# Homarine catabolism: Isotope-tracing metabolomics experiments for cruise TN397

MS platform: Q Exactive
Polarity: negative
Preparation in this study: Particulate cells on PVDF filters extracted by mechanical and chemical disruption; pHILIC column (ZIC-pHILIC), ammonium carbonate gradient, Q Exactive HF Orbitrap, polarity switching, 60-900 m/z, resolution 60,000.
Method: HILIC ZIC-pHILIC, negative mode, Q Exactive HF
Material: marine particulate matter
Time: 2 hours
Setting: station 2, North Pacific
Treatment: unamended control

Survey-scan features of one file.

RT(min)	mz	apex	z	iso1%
3.96	129.018	1.8e5	-	-
3.96	101.035	6.6e4	-	-
3.96	163.076	6.1e4	-	-
3.96	82.048	5.0e4	-	-
3.97	133.040	1.6e5	-	-
3.97	92.032	1.4e5	-	-
3.97	100.003	8.9e4	-	-
3.97	105.982	5.9e4	-	-
3.97	205.072	5.9e4	-	-
3.97	211.912	5.4e4	-	-
3.97	226.965	5.2e4	-	-
3.97	215.093	4.9e4	-	-
3.99	134.046	1.3e5	-	-
3.99	179.057	9.4e4	-	-
3.99	110.071	6.9e4	-	-
3.99	154.061	6.3e4	-	-
4.00	137.940	3.5e5	-	-
4.02	134.054	6.1e4	-	-
4.03	139.062	6.1e4	-	-
4.05	98.955	5.5e5	-	-
4.05	115.005	7.4e4	-	-
4.05	215.010	4.4e4	-	-
4.06	89.013	3.6e5	-	-
4.06	155.036	1.1e5	-	-
4.06	201.078	1.1e5	-	-
4.06	196.062	9.2e4	-	-
4.06	96.984	8.4e4	-	-
4.06	237.089	6.5e4	-	-
4.06	122.024	6.5e4	-	-
4.06	91.039	6.2e4	-	-
4.06	473.283	4.9e4	-	-
4.08	146.054	9.3e4	-	-
4.08	238.128	4.7e4	-	-
4.09	230.105	7.4e4	-	-
4.11	102.055	2.1e5	-	-
4.11	139.937	7.3e4	-	-
4.19	119.024	1.7e5	-	-
4.19	165.078	1.7e5	-	-
4.19	204.089	1.3e5	-	-
4.19	149.082	8.4e4	-	-
4.19	110.024	8.4e4	-	-
4.19	83.043	7.8e4	-	-
4.20	157.011	5.9e4	-	-
4.22	62.984	1.4e5	-	-
4.22	61.005	7.8e4	-	-
4.23	293.176	7.8e4	-	-
4.25	61.027	1.2e5	-	-
4.26	61.998	1.4e5	-	-
4.26	82.960	8.3e4	-	-
4.26	95.975	7.9e4	-	-
4.26	74.993	6.5e4	-	-
4.31	61.004	1.4e5	-	-
4.32	61.961	3.9e5	-	-
4.32	72.016	1.1e5	-	-
4.35	98.035	9.3e4	-	-
4.37	284.268	1.5e5	-	-
4.40	214.080	1.6e5	-	-
4.40	61.861	1.4e5	-	-
4.41	76.987	4.8e5	-	-
4.41	61.998	1.2e5	-	-
4.41	141.001	1.1e5	-	-
4.41	140.046	8.4e4	-	-
4.43	61.978	5.0e5	-	-
4.43	256.236	1.6e5	-	-
4.44	94.004	8.8e4	-	-
4.46	62.023	1.0e5	-	-
4.47	61.977	4.3e5	-	-
4.47	157.012	1.1e5	-	-
4.49	61.036	1.4e5	-	-
4.49	62.032	1.4e5	-	-
4.49	61.951	1.3e5	-	-
4.49	61.027	1.3e5	-	-
4.50	62.114	2.0e5	-	-
4.50	61.861	1.9e5	-	-
4.50	181.937	1.9e5	-	-
4.50	249.098	1.8e5	-	-
4.50	61.942	1.4e5	-	-
4.52	213.074	1.7e5	-	-
4.55	73.028	5.0e5	-	-
4.55	146.965	3.7e5	-	-
4.55	273.077	1.8e5	-	-
4.55	205.160	1.8e5	-	-
4.55	97.958	1.1e5	-	-
4.57	61.998	2.0e5	-	-
4.57	190.073	1.7e5	-	-
4.58	93.008	5.3e5	-	-
4.58	172.062	3.9e5	-	-
4.58	116.024	3.4e5	-	-
4.58	89.013	3.2e5	-	-
4.58	198.078	2.4e5	-	-
4.58	104.024	2.4e5	-	-
4.58	174.078	2.4e5	-	-
4.58	161.083	2.4e5	-	-
4.58	107.037	2.2e5	-	-
4.58	210.059	2.1e5	-	-
4.58	161.046	2.0e5	-	-
4.58	202.073	1.8e5	-	-
4.58	117.019	1.7e5	-	-
4.58	184.062	1.7e5	-	-
4.58	165.078	1.6e5	-	-
